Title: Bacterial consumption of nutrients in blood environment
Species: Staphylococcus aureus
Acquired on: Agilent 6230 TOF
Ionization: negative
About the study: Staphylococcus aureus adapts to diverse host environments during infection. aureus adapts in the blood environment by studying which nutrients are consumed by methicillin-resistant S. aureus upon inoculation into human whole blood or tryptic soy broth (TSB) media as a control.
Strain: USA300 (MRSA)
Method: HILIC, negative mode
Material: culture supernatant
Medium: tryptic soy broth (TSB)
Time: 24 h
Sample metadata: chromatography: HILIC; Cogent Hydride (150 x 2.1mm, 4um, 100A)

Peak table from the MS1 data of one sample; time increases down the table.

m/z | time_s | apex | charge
614.206 | 158 | 4.0e4 | 1
364.944 | 158 | 2.9e4 | -
334.879 | 158 | 1.8e4 | -
352.889 | 158 | 1.7e4 | -
685.243 | 158 | 1.4e4 | 1
294.871 | 158 | 1.3e4 | -
143.977 | 158 | 1.0e4 | -
437.175 | 159 | 1.6e4 | 1
291.048 | 159 | 6.9e3 | -
238.917 | 159 | 6.0e3 | -
409.144 | 160 | 3.5e4 | 1
229.045 | 160 | 1.8e4 | -
581.091 | 160 | 1.2e4 | 1
301.058 | 160 | 8.2e3 | -
985.897 | 160 | 7.1e3 | -
231.043 | 160 | 6.4e3 | -
564.206 | 160 | 6.1e3 | -
266.967 | 161 | 3.9e4 | -
423.160 | 161 | 3.7e4 | -
268.988 | 161 | 1.5e4 | -
395.126 | 161 | 1.4e4 | -
197.894 | 161 | 1.2e4 | -
272.923 | 161 | 1.2e4 | -
701.049 | 161 | 1.0e4 | 1
242.076 | 161 | 1.0e4 | -
424.157 | 161 | 9.8e3 | -
239.075 | 161 | 8.6e3 | -
380.085 | 161 | 7.2e3 | -
478.065 | 161 | 6.6e3 | -
240.998 | 161 | 5.7e3 | -
568.200 | 162 | 1.4e4 | -
848.752 | 162 | 1.0e4 | -
1018.976 | 162 | 7.2e3 | -
572.005 | 163 | 4.2e4 | 1
484.116 | 163 | 2.2e4 | -
789.941 | 163 | 1.8e4 | -
1158.987 | 163 | 1.7e4 | 1
612.158 | 163 | 1.3e4 | -
941.314 | 163 | 9.0e3 | 1
540.173 | 163 | 7.7e3 | -
665.162 | 163 | 7.2e3 | -
363.120 | 163 | 6.6e3 | -
174.946 | 163 | 6.1e3 | -
159.964 | 164 | 3.6e4 | -
166.972 | 164 | 3.3e4 | -
550.024 | 164 | 3.1e4 | -
911.185 | 164 | 2.6e4 | -
254.912 | 164 | 1.7e4 | -
887.919 | 164 | 1.6e4 | 1
277.034 | 164 | 1.4e4 | -
498.055 | 164 | 8.1e3 | -
522.091 | 164 | 7.6e3 | -
337.054 | 164 | 7.2e3 | -
326.990 | 164 | 6.4e3 | -
401.080 | 164 | 5.5e3 | -
603.072 | 164 | 5.2e3 | -
294.003 | 164 | 5.2e3 | -
1057.930 | 165 | 1.1e4 | -
791.227 | 165 | 6.9e3 | -
254.979 | 165 | 6.2e3 | -
308.012 | 165 | 5.9e3 | -
1056.967 | 166 | 3.3e4 | -
523.090 | 166 | 1.2e4 | -
426.106 | 166 | 1.0e4 | -
365.052 | 166 | 6.2e3 | -
400.075 | 167 | 2.7e4 | -
813.210 | 167 | 2.0e4 | 1
1009.161 | 167 | 1.1e4 | -
1129.120 | 167 | 9.8e3 | 1
912.188 | 167 | 9.4e3 | 1
625.223 | 167 | 8.8e3 | 1
257.095 | 167 | 7.5e3 | -
1007.879 | 167 | 6.6e3 | -
278.037 | 167 | 6.3e3 | -
595.272 | 168 | 3.0e4 | 1
1066.927 | 168 | 2.1e4 | 1
474.030 | 168 | 1.3e4 | -
691.965 | 168 | 1.1e4 | -
1031.144 | 168 | 9.7e3 | 1
524.164 | 168 | 7.2e3 | -
909.901 | 168 | 5.8e3 | -
504.054 | 168 | 5.2e3 | -
424.110 | 169 | 1.7e4 | -
234.030 | 169 | 1.6e4 | -
168.987 | 169 | 1.5e4 | -
356.071 | 169 | 9.8e3 | -
215.032 | 169 | 8.2e3 | -
933.168 | 169 | 6.4e3 | -
136.862 | 170 | 3.6e4 | -
133.923 | 170 | 2.3e4 | -
385.134 | 170 | 1.4e4 | -
393.073 | 170 | 1.2e4 | -
513.193 | 170 | 7.9e3 | -
409.075 | 170 | 7.4e3 | -
715.231 | 170 | 6.2e3 | -
593.988 | 170 | 6.0e3 | -
292.069 | 171 | 3.7e4 | -
124.997 | 171 | 1.3e4 | -
376.053 | 171 | 7.1e3 | -
568.264 | 171 | 6.2e3 | -
115.920 | 172 | 4.3e4 | -
532.840 | 172 | 3.5e4 | -
370.043 | 172 | 2.3e4 | -
750.775 | 172 | 1.6e4 | -
485.123 | 172 | 1.3e4 | 1
130.928 | 172 | 1.1e4 | -
772.758 | 172 | 5.4e3 | -
1063.933 | 172 | 5.4e3 | -
479.124 | 172 | 5.2e3 | -
395.060 | 173 | 1.6e4 | -
294.065 | 173 | 1.4e4 | -
312.058 | 173 | 1.4e4 | -
554.177 | 173 | 1.1e4 | -
308.069 | 173 | 1.0e4 | -
1103.104 | 173 | 6.3e3 | 1
582.280 | 173 | 5.9e3 | -
314.904 | 174 | 3.5e4 | -
388.065 | 174 | 7.7e3 | -
250.059 | 174 | 7.0e3 | -
138.975 | 174 | 6.1e3 | -
138.859 | 174 | 5.3e3 | -
142.928 | 175 | 3.0e4 | -
1055.892 | 175 | 3.0e4 | -
885.169 | 175 | 2.3e4 | 1
146.922 | 175 | 2.0e4 | -
434.863 | 175 | 2.0e4 | -
246.065 | 175 | 1.8e4 | -
1057.900 | 175 | 1.2e4 | -
983.134 | 175 | 7.5e3 | -
515.129 | 175 | 6.9e3 | -
539.135 | 175 | 6.7e3 | -
248.053 | 175 | 6.5e3 | -
765.211 | 176 | 4.3e4 | 1
787.193 | 176 | 2.1e4 | 1
279.048 | 176 | 1.7e4 | -
406.076 | 176 | 1.7e4 | -
652.799 | 176 | 1.7e4 | -
709.243 | 176 | 1.6e4 | 1
611.263 | 176 | 1.5e4 | 1
1005.127 | 176 | 9.0e3 | -
250.057 | 176 | 6.7e3 | -
295.013 | 176 | 6.6e3 | -
512.109 | 176 | 5.5e3 | -
524.164 | 176 | 5.5e3 | -
554.822 | 177 | 1.3e4 | -
1053.875 | 177 | 9.3e3 | -
84.976 | 177 | 5.6e3 | -
182.027 | 177 | 5.3e3 | -
216.927 | 178 | 2.0e4 | -
219.044 | 178 | 1.2e4 | -
907.150 | 178 | 9.0e3 | 1
504.150 | 178 | 7.4e3 | -
211.028 | 178 | 7.2e3 | -
113.933 | 178 | 6.2e3 | -
644.283 | 178 | 5.9e3 | -
809.174 | 178 | 5.5e3 | -
217.046 | 179 | 3.3e4 | -
496.144 | 179 | 7.0e3 | -
1037.991 | 179 | 6.7e3 | -
456.140 | 179 | 6.4e3 | -
114.933 | 180 | 2.1e4 | -
271.990 | 180 | 2.0e4 | -
418.004 | 180 | 6.2e3 | -
410.156 | 180 | 5.3e3 | -
539.993 | 181 | 3.6e4 | 1
298.043 | 181 | 2.6e4 | -
236.044 | 181 | 1.7e4 | -
580.200 | 181 | 1.3e4 | 1
140.931 | 181 | 1.0e4 | -
689.214 | 181 | 1.0e4 | 1
545.116 | 181 | 9.9e3 | -
373.055 | 181 | 8.0e3 | -
914.304 | 181 | 7.8e3 | 1
396.035 | 181 | 7.6e3 | -
200.066 | 181 | 7.0e3 | -
877.892 | 181 | 6.6e3 | -
662.185 | 181 | 6.2e3 | -
787.065 | 181 | 5.9e3 | -
660.958 | 181 | 5.7e3 | -
81.978 | 183 | 3.6e4 | -
564.206 | 184 | 1.5e4 | 1
463.999 | 184 | 1.5e4 | -
540.149 | 184 | 1.4e4 | -
689.087 | 184 | 1.2e4 | -
482.222 | 184 | 1.2e4 | -
779.911 | 184 | 1.2e4 | -
681.935 | 184 | 1.2e4 | -
526.130 | 184 | 1.0e4 | -
362.027 | 184 | 8.3e3 | -
412.029 | 184 | 7.4e3 | -
703.917 | 184 | 7.3e3 | -
371.117 | 184 | 5.6e3 | -
624.194 | 184 | 5.2e3 | -
659.952 | 185 | 2.8e4 | -
457.098 | 185 | 1.0e4 | -
456.146 | 185 | 7.5e3 | -
516.139 | 185 | 6.1e3 | -
204.972 | 185 | 5.3e3 | -
466.229 | 186 | 8.8e3 | 1
402.000 | 186 | 8.0e3 | -
556.142 | 186 | 6.9e3 | -
165.026 | 186 | 6.1e3 | -
561.975 | 187 | 2.2e4 | 1
275.067 | 187 | 8.0e3 | -
518.192 | 187 | 5.4e3 | -
426.119 | 188 | 1.1e4 | -
197.807 | 188 | 6.5e3 | -
672.186 | 188 | 6.4e3 | -
180.979 | 188 | 6.1e3 | -
350.040 | 189 | 8.6e3 | -
303.084 | 189 | 7.9e3 | -
801.894 | 189 | 7.7e3 | -
1021.643 | 189 | 7.4e3 | -
570.148 | 189 | 6.3e3 | -
195.810 | 189 | 5.8e3 | -
329.151 | 189 | 5.4e3 | -
238.987 | 190 | 4.1e4 | -
567.184 | 190 | 1.5e4 | -
828.230 | 190 | 1.4e4 | 1
336.887 | 190 | 1.3e4 | -
471.112 | 190 | 1.3e4 | -
509.081 | 190 | 1.1e4 | -
583.957 | 190 | 9.5e3 | -
456.153 | 190 | 8.4e3 | -
674.781 | 190 | 7.3e3 | -
501.127 | 190 | 6.7e3 | -
521.956 | 190 | 6.3e3 | -
371.114 | 190 | 6.1e3 | -
366.106 | 190 | 5.6e3 | -
472.150 | 190 | 5.5e3 | -
333.088 | 190 | 5.4e3 | -
154.966 | 191 | 9.7e3 | -
184.986 | 191 | 8.8e3 | -
554.163 | 191 | 6.8e3 | -
549.096 | 191 | 6.8e3 | -
111.007 | 191 | 6.2e3 | -
348.034 | 191 | 5.3e3 | -
983.994 | 192 | 1.7e4 | -
248.037 | 192 | 6.1e3 | -
906.458 | 192 | 5.2e3 | 1
411.097 | 193 | 4.4e4 | 1
371.036 | 193 | 1.6e4 | -
451.126 | 193 | 1.1e4 | -
252.908 | 193 | 9.1e3 | -
969.296 | 193 | 8.4e3 | 1
402.004 | 193 | 6.8e3 | -
597.076 | 193 | 5.8e3 | -
314.054 | 193 | 5.6e3 | -
333.093 | 193 | 5.3e3 | -
284.916 | 193 | 5.2e3 | -
512.110 | 194 | 7.7e3 | -
1022.061 | 194 | 5.4e3 | -
849.339 | 195 | 2.5e4 | 1
217.030 | 195 | 2.1e4 | -
1060.567 | 195 | 1.1e4 | 1
229.041 | 195 | 9.5e3 | -
182.030 | 195 | 6.8e3 | -
871.320 | 195 | 6.6e3 | -
639.301 | 195 | 6.2e3 | -
216.040 | 195 | 6.0e3 | -
510.160 | 195 | 5.2e3 | -
225.059 | 196 | 1.3e4 | -
327.124 | 196 | 1.2e4 | 1
242.048 | 196 | 1.0e4 | -
456.845 | 196 | 1.0e4 | -
478.165 | 196 | 1.0e4 | -
229.045 | 196 | 9.3e3 | -
512.197 | 196 | 9.3e3 | -
357.104 | 196 | 8.4e3 | -
502.177 | 196 | 5.4e3 | -
751.362 | 197 | 2.5e4 | 1
409.117 | 197 | 1.3e4 | -
373.132 | 197 | 9.7e3 | -
653.314 | 197 | 6.5e3 | -
537.064 | 197 | 5.3e3 | -
556.150 | 197 | 5.2e3 | -
365.096 | 198 | 3.9e4 | -
439.089 | 198 | 2.8e4 | -
193.025 | 198 | 1.4e4 | -
453.047 | 198 | 9.6e3 | -
456.160 | 198 | 9.2e3 | -
540.143 | 198 | 9.2e3 | 1
397.090 | 198 | 7.8e3 | -
181.022 | 198 | 7.6e3 | -
542.157 | 198 | 5.4e3 | -
63.992 | 198 | 5.3e3 | -
371.040 | 199 | 3.9e4 | -
584.161 | 199 | 2.7e4 | -
427.089 | 199 | 1.8e4 | -
390.126 | 199 | 1.2e4 | -
420.157 | 199 | 1.1e4 | -
364.160 | 199 | 1.1e4 | -
559.134 | 199 | 1.1e4 | -
458.156 | 199 | 1.0e4 | -
505.181 | 199 | 1.0e4 | -
467.124 | 199 | 1.0e4 | -
391.127 | 199 | 9.3e3 | -
469.196 | 199 | 8.4e3 | -
387.102 | 199 | 6.9e3 | -
484.134 | 199 | 5.8e3 | -
125.928 | 199 | 5.7e3 | -
355.067 | 200 | 3.2e4 | 1
455.111 | 201 | 1.5e4 | -
394.067 | 201 | 1.5e4 | -
141.923 | 201 | 1.4e4 | -
1021.658 | 201 | 8.0e3 | -
1037.976 | 201 | 6.4e3 | -
326.074 | 202 | 1.7e4 | -
164.956 | 202 | 1.3e4 | -
273.055 | 202 | 1.0e4 | -
512.186 | 202 | 8.6e3 | -
576.804 | 202 | 8.0e3 | -
247.059 | 202 | 7.9e3 | -
585.175 | 202 | 7.7e3 | -
599.222 | 202 | 6.0e3 | -
342.091 | 202 | 5.7e3 | -
138.015 | 202 | 5.3e3 | -
264.074 | 203 | 3.8e4 | -
320.084 | 203 | 3.6e4 | -
266.073 | 203 | 1.4e4 | -
730.254 | 203 | 1.1e4 | 1
603.226 | 203 | 8.8e3 | -
383.115 | 203 | 7.7e3 | -
466.164 | 203 | 7.2e3 | -
488.183 | 203 | 7.0e3 | -
721.174 | 203 | 5.4e3 | -
303.087 | 204 | 1.7e4 | -
289.071 | 204 | 1.5e4 | -
335.076 | 204 | 1.1e4 | -
405.161 | 204 | 6.7e3 | -
454.121 | 204 | 5.6e3 | -
453.155 | 204 | 5.3e3 | -
153.867 | 205 | 3.1e4 | -
234.988 | 205 | 2.9e4 | -
417.077 | 205 | 1.3e4 | -
416.137 | 205 | 8.0e3 | -
543.222 | 205 | 6.8e3 | -
317.029 | 205 | 6.5e3 | -
428.145 | 205 | 5.8e3 | -
229.119 | 205 | 5.7e3 | -
87.007 | 205 | 5.7e3 | -
441.102 | 206 | 2.9e4 | -
404.166 | 206 | 2.1e4 | -
124.954 | 206 | 1.3e4 | -
265.077 | 206 | 8.4e3 | -
165.027 | 207 | 1.3e4 | -
223.043 | 207 | 6.7e3 | -
352.103 | 207 | 6.6e3 | -
353.140 | 207 | 5.8e3 | -
402.004 | 207 | 5.4e3 | -
486.183 | 208 | 4.3e4 | 1
573.250 | 208 | 2.0e4 | 1
321.082 | 208 | 1.7e4 | -
432.019 | 208 | 1.6e4 | -
617.242 | 208 | 1.2e4 | 1
427.094 | 208 | 1.2e4 | -
413.163 | 208 | 1.1e4 | -
313.112 | 208 | 8.4e3 | -
456.163 | 208 | 7.4e3 | -
274.885 | 208 | 6.8e3 | -
651.284 | 208 | 5.7e3 | -
410.041 | 208 | 5.7e3 | -
232.942 | 208 | 5.4e3 | -
587.251 | 209 | 2.4e4 | 1
551.977 | 209 | 8.0e3 | -
308.096 | 209 | 7.5e3 | -
433.148 | 209 | 6.2e3 | -
196.035 | 209 | 6.1e3 | -
204.973 | 209 | 5.4e3 | -
407.134 | 209 | 5.2e3 | -
239.982 | 210 | 3.8e4 | -
195.049 | 210 | 2.8e4 | -
214.082 | 210 | 2.5e4 | -
319.083 | 210 | 1.6e4 | -
370.021 | 210 | 1.4e4 | -
317.114 | 210 | 9.4e3 | -
614.273 | 210 | 9.3e3 | -
308.025 | 210 | 6.6e3 | -
433.160 | 210 | 6.3e3 | -
372.023 | 210 | 6.1e3 | -
514.803 | 210 | 5.7e3 | -
351.089 | 211 | 2.8e4 | -
260.088 | 211 | 2.0e4 | -
341.107 | 211 | 1.9e4 | -
328.075 | 211 | 1.6e4 | -
357.121 | 211 | 1.4e4 | -
987.338 | 211 | 1.0e4 | 1
472.171 | 211 | 9.7e3 | -
301.138 | 211 | 8.7e3 | -
394.845 | 211 | 7.0e3 | -
248.040 | 211 | 6.6e3 | -
301.057 | 211 | 6.5e3 | -
307.061 | 211 | 5.9e3 | -
310.017 | 211 | 5.7e3 | -
277.079 | 212 | 4.5e4 | 1
519.197 | 212 | 1.1e4 | -
292.060 | 212 | 8.3e3 | -
489.978 | 212 | 8.1e3 | -
300.036 | 212 | 6.1e3 | -
305.078 | 212 | 6.0e3 | -
